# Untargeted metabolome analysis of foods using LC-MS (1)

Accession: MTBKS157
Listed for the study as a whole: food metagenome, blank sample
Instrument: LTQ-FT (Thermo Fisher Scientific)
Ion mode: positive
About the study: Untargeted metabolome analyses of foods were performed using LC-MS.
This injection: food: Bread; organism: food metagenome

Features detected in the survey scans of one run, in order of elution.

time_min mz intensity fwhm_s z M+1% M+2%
37.51 1029.318 3.1e4 19 - - -
37.51 1008.448 3.0e4 19 - - -
37.51 1125.867 3.0e4 41 - - -
37.51 731.392 2.9e4 10 2 62 -
37.51 1200.555 2.8e4 25 2 105 -
37.51 1004.309 2.6e4 19 - - -
37.51 1174.141 2.6e4 23 - - -
37.51 460.384 2.4e4 16 - - -
37.51 539.593 2.3e4 41 - - -
37.54 433.245 1.1e5 14 1 25 -
37.54 1163.540 1.1e5 26 - - -
37.54 1166.542 9.9e4 24 - - -
37.54 1019.900 8.3e4 19 - - -
37.54 1401.050 7.2e4 26 - - -
37.54 1399.850 6.0e4 21 - - -
37.54 1029.479 5.9e4 23 - - -
37.54 1004.450 5.6e4 10 - - -
37.54 552.446 5.3e4 21 - - -
37.54 1000.985 5.3e4 21 - - -
37.54 1190.048 4.8e4 23 - - -
37.54 424.957 4.8e4 19 - - -
37.54 394.606 4.7e4 37 - - -
37.54 1043.192 4.2e4 28 - - -
37.54 1401.251 4.2e4 24 - - -
37.54 1020.328 3.8e4 26 - - -
37.54 1169.877 3.2e4 28 - - -
37.54 920.716 3.2e4 19 - - -
37.54 1171.531 3.2e4 10 - - -
37.54 1046.476 3.2e4 28 - - -
37.54 460.368 3.1e4 19 - - -
37.54 1020.469 3.0e4 26 - - -
37.54 562.510 3.0e4 48 - - -
37.54 1043.049 2.9e4 30 - - -
37.54 1167.086 2.9e4 16 - - -
37.54 1066.201 2.8e4 26 - - -
37.54 1002.734 2.7e4 12 - - -
37.54 1356.781 2.6e4 10 - - -
37.54 872.903 2.5e4 12 - - -
37.54 1000.805 2.3e4 21 - - -
37.57 1007.042 9.9e4 23 - - -
